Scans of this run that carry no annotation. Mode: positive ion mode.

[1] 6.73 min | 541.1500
(149.022, 1519),(207.067, 5555),(215.058, 3323),(229.047, 9999),(229.057, 2205),(265.110, 1308),(318.101, 1468),(327.122, 2135),(421.113, 5012),(425.158, 916)

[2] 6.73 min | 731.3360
(120.081, 4387),(146.061, 925),(196.171, 731),(224.166, 4194),(327.134, 9999),(328.134, 800),(343.239, 545),(550.291, 2751),(551.291, 933),(731.336, 2658)

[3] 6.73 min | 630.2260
(149.026, 1842),(157.051, 2297),(207.065, 3655),(215.091, 3055),(229.046, 1767),(265.105, 2916),(413.132, 1495),(414.130, 4111),(415.132, 9999),(421.156, 3567)

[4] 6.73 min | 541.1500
(149.024, 2218),(189.060, 962),(207.065, 4830),(215.053, 1829),(229.048, 9999),(251.073, 917),(318.104, 1316),(327.124, 2237),(421.112, 5542),(425.157, 944)

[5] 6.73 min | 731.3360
(120.081, 3476),(146.059, 505),(196.171, 1008),(224.165, 2395),(327.136, 9999),(328.132, 622),(369.223, 622),(550.294, 1937),(551.298, 1018),(731.330, 1318)

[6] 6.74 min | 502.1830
(305.101, 797),(331.116, 7497),(332.120, 715),(403.100, 9999),(404.104, 1302),(444.164, 1282)

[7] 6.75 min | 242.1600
(184.115, 1528),(185.121, 9999),(186.125, 1528),(198.130, 3258),(199.136, 9198),(200.138, 1037),(200.148, 885),(212.144, 4339),(213.151, 2506),(227.170, 1223)

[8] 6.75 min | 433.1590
(129.053, 3750),(129.063, 483),(180.138, 416),(277.069, 9999),(278.073, 1588),(310.237, 404),(352.251, 683),(391.139, 903)

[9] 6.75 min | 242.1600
(184.111, 1072),(185.121, 9999),(186.126, 1314),(198.126, 2718),(198.136, 1040),(199.136, 5376),(200.141, 1257),(212.145, 5533),(213.151, 4966),(227.169, 1072)

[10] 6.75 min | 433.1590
(129.053, 4243),(129.061, 952),(149.022, 611),(277.070, 9999),(278.073, 1181),(351.213, 668),(352.253, 759),(391.136, 609)

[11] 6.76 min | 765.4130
(251.105, 63),(369.224, 94),(396.155, 65),(397.209, 1085),(398.213, 104),(502.204, 262),(525.240, 63),(542.263, 773),(543.269, 196),(765.419, 9999)

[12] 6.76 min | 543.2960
(72.080, 1122),(118.065, 598),(129.067, 939),(130.052, 619),(146.061, 9999),(147.067, 721),(147.080, 1244),(224.203, 3452),(225.207, 566),(252.195, 914)

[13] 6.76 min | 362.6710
(72.081, 2392),(91.055, 1373),(118.066, 4917),(120.084, 1305),(130.049, 1207),(136.076, 836),(146.061, 9999),(147.078, 854),(149.021, 920),(205.101, 1466)

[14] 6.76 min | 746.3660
(177.099, 117),(207.070, 76),(393.248, 255),(508.298, 77),(565.296, 79),(566.323, 51),(567.318, 51),(702.349, 77),(746.375, 9999)

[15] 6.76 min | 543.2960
(72.082, 877),(118.065, 753),(129.067, 1664),(146.061, 9999),(147.062, 800),(147.077, 1550),(149.026, 477),(207.068, 543),(224.202, 3706),(252.195, 1209)

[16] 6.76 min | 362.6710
(72.079, 1212),(91.057, 1372),(100.113, 1821),(118.066, 3178),(120.082, 1763),(130.052, 1308),(136.077, 1188),(146.062, 9999),(149.022, 2218),(205.102, 1391)

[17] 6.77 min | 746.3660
(177.097, 342),(177.107, 227),(207.062, 156),(393.252, 441),(456.194, 133),(508.272, 84),(566.299, 97),(582.358, 113),(729.354, 125),(746.375, 9999)

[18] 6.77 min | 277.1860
(79.055, 5605),(91.057, 4924),(93.071, 5605),(103.056, 4780),(105.070, 5395),(107.085, 5053),(119.087, 4982),(121.106, 4133),(150.093, 9999),(201.044, 6982)

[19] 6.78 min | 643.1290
(149.024, 4425),(195.133, 3786),(207.066, 9999),(245.024, 6754),(265.107, 7484),(366.160, 3786),(419.058, 6785),(556.705, 4609),(579.717, 4836),(626.372, 4107)

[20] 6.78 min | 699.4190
(149.026, 430),(207.064, 2002),(207.076, 516),(259.141, 429),(259.150, 511),(265.108, 2956),(369.197, 9999),(370.199, 1543),(469.101, 465),(699.420, 2171)

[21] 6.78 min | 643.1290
(149.022, 2169),(207.067, 7442),(208.066, 1406),(245.023, 2832),(265.108, 9999),(479.163, 1835),(509.273, 1406),(537.722, 1465),(625.219, 1718),(626.182, 1484)

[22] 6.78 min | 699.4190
(149.022, 2517),(207.067, 9569),(208.066, 1327),(255.067, 1723),(259.146, 1026),(259.157, 938),(265.108, 9999),(266.110, 1478),(369.198, 8876),(518.258, 845)

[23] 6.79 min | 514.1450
(149.024, 4056),(150.028, 2295),(207.069, 2511),(208.065, 1839),(208.077, 1787),(209.075, 1511),(265.110, 7317),(266.110, 9999),(267.114, 8868),(268.115, 6204)

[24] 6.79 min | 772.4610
(87.045, 1810),(89.061, 3418),(121.067, 4331),(133.086, 9999),(165.093, 3369),(177.116, 4775),(209.117, 2196),(221.138, 2561),(755.442, 3884),(756.415, 1972)

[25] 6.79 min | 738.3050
(131.052, 4253),(207.068, 4299),(216.141, 4672),(244.133, 9999),(245.143, 1844),(265.109, 2063),(362.168, 3015),(424.253, 4011),(495.215, 5624),(738.309, 1993)

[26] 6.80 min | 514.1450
(149.024, 6973),(150.027, 2752),(207.066, 5669),(265.111, 9999),(266.111, 9506),(267.106, 3878),(267.118, 5652),(268.113, 5257),(268.125, 2159),(288.092, 2210)

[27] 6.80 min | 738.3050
(131.050, 2254),(207.062, 3266),(216.141, 9999),(244.134, 7040),(265.106, 2546),(362.166, 2257),(362.184, 2088),(424.247, 8368),(495.210, 5410),(608.383, 2319)

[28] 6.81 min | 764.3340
(251.083, 806),(269.092, 9999),(270.095, 915),(398.151, 828),(416.161, 929),(417.160, 735),(515.229, 3474),(516.235, 929),(560.251, 2364),(561.255, 654)

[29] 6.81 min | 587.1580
(100.112, 3527),(149.024, 5375),(157.049, 1219),(189.056, 908),(207.066, 9999),(247.097, 1439),(265.107, 723),(277.073, 967),(355.086, 698),(413.123, 819)

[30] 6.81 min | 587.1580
(100.113, 4392),(149.024, 4895),(157.050, 1832),(189.057, 685),(207.066, 9999),(208.069, 691),(247.098, 1431),(265.107, 577),(355.083, 1163),(413.125, 942)

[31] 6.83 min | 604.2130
(149.020, 638),(149.028, 834),(189.057, 635),(207.066, 5082),(207.076, 1152),(265.109, 9999),(266.117, 550),(355.083, 449),(413.127, 2315),(414.126, 619)

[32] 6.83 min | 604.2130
(149.024, 1206),(207.066, 5829),(265.108, 9999),(266.114, 1061),(276.126, 565),(413.123, 1799),(414.130, 411)

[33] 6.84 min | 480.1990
(98.024, 1318),(149.024, 5873),(150.028, 401),(180.103, 1894),(198.113, 632),(207.066, 9999),(208.069, 823),(238.147, 642),(256.155, 3911),(265.108, 1005)

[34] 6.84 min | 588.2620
(83.087, 424),(100.113, 9999),(101.119, 416),(149.024, 1360),(150.028, 419),(157.050, 944),(207.068, 2135),(208.068, 517)

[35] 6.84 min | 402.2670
(274.217, 1215),(275.157, 3444),(302.213, 9999),(303.139, 779),(303.148, 2140),(303.161, 1343),(303.213, 1350),(303.228, 584),(320.224, 7446),(321.230, 956)

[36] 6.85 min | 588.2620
(100.112, 9999),(101.116, 509),(149.025, 1274),(157.049, 619),(189.055, 426),(207.066, 2311),(208.068, 746),(265.105, 606)

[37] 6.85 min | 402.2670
(149.025, 1905),(207.067, 838),(274.221, 1089),(275.156, 6762),(302.214, 9999),(303.151, 3816),(304.227, 1008),(320.223, 7192),(321.231, 838),(384.239, 951)

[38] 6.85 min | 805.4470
(133.087, 188),(251.107, 155),(375.175, 147),(411.230, 172),(556.276, 202),(578.264, 153),(633.347, 144),(712.302, 305),(780.274, 194),(805.448, 9999)

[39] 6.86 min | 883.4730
(405.353, 619),(423.363, 4780),(424.367, 1147),(453.116, 9999),(454.120, 2563),(581.381, 433)

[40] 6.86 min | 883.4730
(423.363, 1863),(424.367, 467),(453.116, 9999),(454.119, 2624)

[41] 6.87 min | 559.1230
(149.026, 2179),(179.034, 6532),(207.066, 4462),(215.093, 1492),(229.049, 9999),(265.105, 2522),(345.062, 2341),(363.109, 6968),(364.115, 1613),(385.090, 3017)

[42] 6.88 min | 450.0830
(149.024, 9999),(204.977, 1219),(207.067, 8666),(297.039, 1817),(352.997, 9921),(354.007, 2292),(393.037, 1507),(404.230, 1216),(411.040, 3125),(433.284, 1693)

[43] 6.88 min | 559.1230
(149.028, 3209),(179.033, 5139),(207.068, 3539),(215.095, 1377),(229.049, 9999),(265.109, 1816),(345.055, 1374),(363.108, 7538),(385.086, 1871),(385.105, 1946)

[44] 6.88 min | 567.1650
(161.043, 595),(207.067, 3197),(229.051, 1028),(239.069, 1000),(265.116, 1397),(365.124, 9999),(366.129, 720),(463.124, 1266),(480.058, 825),(523.195, 2687)

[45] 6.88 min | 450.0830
(149.024, 9638),(189.053, 1252),(204.981, 1413),(207.061, 4643),(207.073, 2707),(265.110, 1343),(297.048, 1494),(352.998, 9999),(411.033, 1589),(411.050, 3686)

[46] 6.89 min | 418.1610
(107.090, 1744),(133.032, 3720),(149.024, 7206),(157.105, 1799),(191.071, 9999),(207.069, 6933),(250.156, 2195),(319.241, 8744),(400.174, 7309),(401.318, 6064)

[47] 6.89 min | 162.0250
(65.040, 9999),(66.041, 445),(75.023, 2114),(88.019, 408),(93.036, 2387),(103.019, 1545),(121.027, 2276),(121.036, 1615)

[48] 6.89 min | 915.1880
(368.970, 959),(413.125, 2326),(427.014, 2262),(485.053, 9999),(486.057, 1595),(839.124, 2033),(840.125, 760),(897.169, 4643),(898.175, 1974),(915.182, 2956)

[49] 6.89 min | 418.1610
(136.062, 3647),(149.024, 7157),(149.032, 2717),(191.070, 3264),(226.201, 2311),(319.239, 9999),(319.249, 4531),(400.182, 3115),(401.316, 6664),(401.333, 2474)

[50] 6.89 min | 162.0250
(65.039, 9999),(75.024, 3503),(75.030, 1004),(76.028, 437),(91.051, 947),(93.034, 984),(93.044, 656),(103.019, 1276),(115.050, 437),(121.028, 1384)

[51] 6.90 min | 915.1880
(413.129, 1577),(427.015, 2184),(485.053, 9999),(486.059, 1171),(487.053, 778),(839.135, 1387),(840.129, 612),(897.169, 5040),(898.169, 2225),(915.186, 2226)

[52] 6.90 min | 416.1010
(149.026, 4777),(150.027, 4482),(151.030, 3632),(189.055, 2448),(191.062, 2759),(207.064, 1224),(298.052, 2168),(299.049, 4829),(300.048, 9999),(358.090, 3967)

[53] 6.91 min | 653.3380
(120.082, 5473),(210.150, 4174),(256.154, 596),(263.140, 9999),(264.143, 697),(329.223, 1290),(355.203, 796),(381.123, 803),(472.283, 672),(653.343, 730)

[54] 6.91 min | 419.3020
(149.027, 1031),(207.065, 1751),(301.227, 1783),(302.220, 819),(319.241, 9999),(320.236, 2246),(320.255, 988),(401.320, 2049),(401.332, 1035),(419.297, 1643)

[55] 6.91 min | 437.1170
(121.106, 1278),(149.026, 8222),(150.031, 1746),(155.032, 4697),(207.066, 9999),(213.075, 5314),(231.082, 1881),(265.110, 1767),(271.116, 1949),(379.105, 4509)

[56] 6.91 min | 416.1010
(149.025, 4289),(150.028, 3879),(151.028, 2744),(189.055, 1527),(207.066, 1996),(298.051, 1969),(299.044, 3740),(299.058, 1775),(300.048, 9999),(358.094, 2785)

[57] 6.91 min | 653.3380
(120.082, 6801),(182.154, 810),(207.063, 712),(210.148, 3974),(210.160, 718),(263.140, 9999),(264.142, 905),(329.228, 1004),(381.120, 1806),(472.286, 756)

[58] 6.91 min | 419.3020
(149.026, 4963),(189.056, 1661),(207.063, 1330),(207.077, 1022),(319.235, 9999),(319.246, 5650),(320.234, 1033),(320.247, 3089),(401.307, 1006),(401.319, 1860)

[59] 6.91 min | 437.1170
(107.090, 1665),(121.101, 1908),(149.026, 7475),(155.030, 2878),(175.149, 2287),(207.066, 9999),(213.074, 3955),(336.257, 3012),(379.101, 7685),(419.332, 1852)

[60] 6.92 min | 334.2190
(110.070, 893),(134.072, 659),(149.024, 431),(162.104, 470),(178.134, 1469),(288.241, 484),(316.239, 9999),(317.245, 1918)

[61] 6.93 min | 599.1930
(149.024, 1752),(207.067, 5920),(229.044, 1357),(229.055, 917),(265.108, 9999),(266.113, 751),(335.115, 1338),(385.167, 705),(479.153, 7467),(480.166, 1745)

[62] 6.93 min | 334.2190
(110.071, 767),(134.074, 562),(148.091, 448),(150.104, 417),(178.136, 1362),(264.168, 406),(288.247, 739),(316.240, 9999),(317.242, 1729)

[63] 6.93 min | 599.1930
(149.024, 586),(207.063, 2625),(207.076, 999),(229.047, 1544),(265.108, 9999),(335.115, 1127),(421.118, 635),(453.130, 768),(479.155, 8296),(480.154, 767)

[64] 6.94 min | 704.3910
(100.114, 723),(146.061, 2584),(207.070, 829),(222.192, 612),(274.154, 1136),(310.178, 7386),(336.153, 992),(395.233, 1621),(455.229, 9999),(456.234, 1307)

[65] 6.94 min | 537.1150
(149.025, 5912),(189.055, 1651),(207.066, 7363),(265.107, 1824),(297.049, 1260),(355.083, 2429),(411.039, 1933),(413.122, 1215),(469.086, 9999),(470.087, 2517)

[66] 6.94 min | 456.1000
(149.019, 925),(189.057, 3034),(193.053, 2409),(207.064, 4257),(207.077, 897),(208.072, 799),(265.105, 961),(325.075, 1472),(341.070, 9999),(399.106, 762)

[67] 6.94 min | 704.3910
(146.062, 2288),(207.068, 840),(222.184, 774),(274.157, 1105),(310.177, 5897),(310.194, 1168),(336.159, 2267),(395.245, 1007),(455.230, 9999),(456.230, 2091)

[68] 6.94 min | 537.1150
(149.024, 5952),(189.053, 1432),(207.067, 9999),(265.104, 2174),(297.042, 2148),(355.081, 4123),(411.036, 2031),(413.122, 1692),(469.080, 9804),(470.089, 1368)

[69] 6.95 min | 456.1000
(149.026, 2049),(189.056, 2451),(193.051, 1338),(207.066, 1955),(233.079, 1115),(297.039, 895),(325.072, 691),(341.067, 9999)

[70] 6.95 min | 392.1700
(162.056, 2877),(203.157, 2841),(209.108, 2147),(279.188, 5023),(282.126, 4236),(291.188, 5506),(305.168, 4452),(310.120, 2950),(364.205, 9999),(365.204, 2039)

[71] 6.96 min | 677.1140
(207.066, 9999),(237.083, 6339)

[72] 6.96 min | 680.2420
(149.025, 1980),(157.050, 3779),(175.060, 634),(207.067, 8515),(215.094, 2583),(233.110, 998),(265.109, 9999),(266.112, 1315),(413.127, 1015),(439.162, 1141)

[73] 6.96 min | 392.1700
(162.055, 2122),(203.154, 2184),(223.087, 1558),(277.170, 1665),(279.188, 5479),(282.125, 3546),(291.190, 6069),(305.166, 2496),(364.204, 9999),(365.207, 2516)

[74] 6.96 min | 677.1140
(149.029, 4610),(207.064, 6281),(207.075, 5333),(237.078, 9999),(265.113, 4558),(368.181, 3097),(413.115, 2920),(510.224, 3638)

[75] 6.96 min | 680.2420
(149.024, 1705),(157.050, 2807),(157.057, 1321),(207.067, 8515),(215.086, 723),(215.097, 2478),(233.102, 908),(265.109, 9999),(266.106, 796),(413.123, 931)

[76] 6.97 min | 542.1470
(149.023, 4711),(207.065, 9999),(208.070, 974),(318.099, 2900)

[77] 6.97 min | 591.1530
(149.024, 1932),(179.032, 8476),(207.064, 2087),(229.049, 1208),(229.069, 4038),(265.105, 1445),(363.107, 5529),(385.090, 9999),(386.093, 1212),(435.129, 1880)

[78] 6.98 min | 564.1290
(149.024, 1713),(171.006, 529),(207.066, 4829),(229.047, 9999),(230.052, 750),(318.097, 718),(376.137, 577)

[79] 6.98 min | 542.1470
(149.024, 5532),(207.066, 9999),(208.070, 768),(318.098, 2856)

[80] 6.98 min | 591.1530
(149.024, 1839),(179.032, 7398),(207.068, 1718),(229.068, 4054),(265.109, 1171),(363.110, 5253),(385.091, 9999),(386.103, 1166),(435.125, 1557),(475.166, 1896)

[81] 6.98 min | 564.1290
(149.025, 2024),(171.004, 550),(207.066, 4570),(208.071, 621),(229.047, 9999),(318.099, 1330),(376.143, 433)

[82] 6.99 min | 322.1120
(121.027, 3543),(123.116, 3009),(135.053, 1906),(143.075, 1972),(149.019, 5496),(149.029, 9999),(189.053, 3690),(189.066, 3720),(203.128, 4979),(241.179, 3177)

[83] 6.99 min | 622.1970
(149.022, 611),(207.065, 4711),(265.108, 6464),(266.111, 530),(323.150, 485),(355.081, 1231),(413.124, 9999),(414.128, 1567),(587.177, 1863),(588.184, 567)

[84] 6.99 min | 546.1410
(149.022, 2020),(149.030, 1141),(207.066, 9999),(208.069, 865),(265.110, 865)

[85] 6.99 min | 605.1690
(149.024, 1922),(189.057, 788),(207.066, 6552),(265.107, 5590),(266.111, 590),(355.081, 3491),(381.120, 530),(413.123, 9999),(414.128, 1797),(587.183, 476)

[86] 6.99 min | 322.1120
(121.031, 1584),(131.089, 1833),(149.023, 9999),(189.053, 2641),(203.128, 2082),(207.073, 2050),(241.174, 2517),(247.117, 2020),(256.182, 2112),(277.185, 2330)

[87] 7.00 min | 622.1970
(149.024, 752),(207.066, 4731),(265.108, 6137),(266.111, 846),(322.143, 557),(355.082, 1543),(413.123, 9999),(414.127, 1673),(587.175, 2408),(588.179, 591)

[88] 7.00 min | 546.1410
(149.025, 2854),(207.065, 9999),(208.070, 963),(265.112, 583)

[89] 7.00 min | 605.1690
(149.024, 1882),(189.055, 545),(207.065, 7358),(208.068, 530),(265.108, 5727),(266.112, 549),(297.041, 568),(355.081, 3608),(413.123, 9999),(414.128, 2109)

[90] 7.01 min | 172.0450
(103.056, 1725),(104.050, 1765),(115.056, 1590),(117.069, 962),(127.054, 4987),(127.065, 758),(128.062, 9999),(129.068, 1621),(143.072, 972),(144.078, 593)

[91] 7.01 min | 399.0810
(149.024, 3642),(189.055, 1267),(193.051, 5454),(194.053, 408),(233.081, 476),(254.082, 829),(297.041, 4018),(298.042, 565),(341.066, 9999),(342.070, 1428)

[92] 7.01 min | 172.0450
(91.054, 791),(103.054, 3191),(104.051, 1800),(115.055, 820),(115.062, 978),(117.071, 1352),(127.056, 6894),(128.062, 9999),(129.069, 2688),(143.082, 804)

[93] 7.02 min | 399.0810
(149.024, 3274),(189.055, 2160),(193.050, 5004),(233.084, 474),(254.081, 562),(297.040, 4714),(341.065, 9999),(342.072, 1224)

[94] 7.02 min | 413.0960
(149.024, 6845),(189.055, 3794),(190.059, 413),(207.066, 1450),(297.040, 9999),(298.043, 1308),(355.082, 2435)

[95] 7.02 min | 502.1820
(331.116, 9999),(332.121, 1096),(336.182, 473),(403.099, 8339),(404.102, 827)

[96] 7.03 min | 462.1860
(98.022, 5424),(98.028, 3879),(149.025, 9999),(180.100, 4602),(189.054, 5825),(207.065, 5961),(247.094, 4565),(248.099, 3271),(265.111, 2629),(363.110, 2690)

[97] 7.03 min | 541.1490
(129.053, 2683),(149.021, 2843),(149.029, 3186),(189.058, 7451),(207.068, 9999),(265.111, 3016),(339.084, 2328),(355.077, 7223),(355.092, 3380),(413.126, 5595)

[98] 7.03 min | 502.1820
(207.070, 671),(305.103, 836),(331.115, 9999),(332.114, 453),(332.128, 945),(336.179, 764),(403.101, 8629),(404.105, 805)

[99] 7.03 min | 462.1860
(98.023, 7016),(98.028, 4541),(149.020, 5512),(149.029, 5161),(180.103, 7372),(189.053, 5151),(207.066, 9999),(247.093, 3347),(363.107, 4936),(462.182, 4265)

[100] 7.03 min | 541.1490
(129.054, 2474),(149.024, 8146),(149.032, 2488),(189.054, 4198),(207.066, 7718),(247.095, 3043),(277.072, 2860),(355.082, 9999),(356.086, 2728),(413.126, 5550)

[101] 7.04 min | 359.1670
(135.082, 9999),(167.047, 8983),(189.088, 3293),(189.099, 3059),(195.035, 2070),(195.042, 3859),(249.125, 4060),(277.115, 4736),(277.127, 2412),(331.202, 5429)

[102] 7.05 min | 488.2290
(149.025, 7542),(189.057, 1704),(207.066, 9999),(208.071, 1504),(265.069, 1169),(265.079, 966),(265.107, 6160),(297.037, 1027),(355.082, 2164),(471.245, 700)

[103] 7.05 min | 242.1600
(170.097, 606),(171.101, 544),(184.114, 1339),(185.121, 9999),(186.124, 1742),(198.129, 2395),(199.136, 9090),(200.142, 1054),(213.152, 1574),(227.168, 770)

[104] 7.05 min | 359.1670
(105.035, 839),(107.048, 929),(135.080, 9999),(163.076, 853),(167.044, 923),(189.091, 6552),(195.042, 806),(249.124, 676),(277.120, 1324),(331.202, 688)

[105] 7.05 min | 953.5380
(413.125, 51),(627.167, 50),(643.135, 254),(769.630, 66),(932.032, 51),(937.526, 50),(937.550, 182),(945.512, 82),(953.529, 9999)

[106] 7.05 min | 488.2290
(149.025, 9812),(187.156, 1073),(189.058, 2013),(189.101, 1073),(207.039, 1462),(207.068, 9999),(265.106, 4987),(297.039, 2952),(324.247, 1670),(355.073, 1943)

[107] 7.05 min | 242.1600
(171.105, 876),(184.113, 1682),(185.120, 9999),(186.128, 1390),(198.126, 1007),(198.136, 782),(199.135, 7987),(199.144, 2416),(200.141, 902),(212.145, 771)

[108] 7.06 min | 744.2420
(89.061, 607),(149.023, 4018),(193.050, 2734),(237.077, 1815),(237.089, 572),(281.103, 2495),(429.120, 1024),(473.145, 9999),(474.150, 1942),(709.213, 1377)

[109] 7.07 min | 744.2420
(89.061, 587),(149.024, 3405),(193.050, 2932),(237.077, 2198),(281.102, 2663),(429.118, 829),(473.146, 9999),(474.149, 1404),(517.172, 601),(709.215, 1335)

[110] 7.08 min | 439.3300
(105.035, 3532),(119.086, 2441),(133.101, 2406),(149.024, 9999),(159.121, 2189),(189.054, 2387),(207.065, 5937),(215.056, 2220),(271.210, 2452),(421.348, 4580)

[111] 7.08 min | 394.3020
(105.034, 2270),(133.104, 2108),(149.024, 2671),(159.118, 1936),(182.190, 2959),(182.202, 1981),(280.227, 9999),(280.238, 2469),(312.204, 2149),(394.297, 3584)

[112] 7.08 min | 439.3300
(105.034, 7260),(149.021, 6962),(149.029, 5561),(159.118, 3977),(161.135, 4807),(175.148, 3274),(189.166, 3894),(207.066, 9999),(271.205, 4126),(421.352, 5556)

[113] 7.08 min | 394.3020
(148.055, 5000),(149.022, 8622),(182.190, 5127),(208.209, 6962),(250.118, 5759),(280.232, 6919),(280.244, 4751),(294.246, 9999),(311.241, 5365),(376.324, 4737)

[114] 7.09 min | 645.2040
(149.024, 2737),(157.052, 1112),(189.054, 720),(207.066, 9999),(247.095, 2198),(265.110, 4460),(363.107, 712),(413.112, 665),(413.126, 1191),(587.171, 724)

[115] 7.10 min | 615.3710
(163.148, 1803),(187.151, 1774),(203.180, 1529),(245.188, 1611),(265.114, 2174),(271.206, 1733),(421.351, 9999),(439.355, 1815),(597.376, 4748),(598.378, 2676)

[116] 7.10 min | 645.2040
(149.023, 2147),(157.051, 1561),(189.061, 632),(207.066, 9999),(208.068, 833),(247.096, 2018),(265.109, 4416),(266.111, 507),(355.085, 1008),(413.122, 1329)

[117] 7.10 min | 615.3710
(203.181, 1926),(207.065, 2401),(265.108, 1952),(403.341, 2771),(421.347, 9999),(422.354, 3266),(439.359, 3562),(597.375, 2268),(598.385, 2303),(615.363, 4631)

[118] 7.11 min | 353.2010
(123.087, 3620),(159.013, 3620),(163.060, 3333),(172.077, 5115),(194.100, 3620),(225.086, 4368),(272.113, 3794),(307.229, 9999),(335.205, 3254),(335.217, 3669)

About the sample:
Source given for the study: cover crops
Preparation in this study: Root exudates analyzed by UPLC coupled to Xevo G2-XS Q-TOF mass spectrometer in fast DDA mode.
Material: root exudate
Data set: CoverCrop RootExudates LCMS/MS DDA
Repository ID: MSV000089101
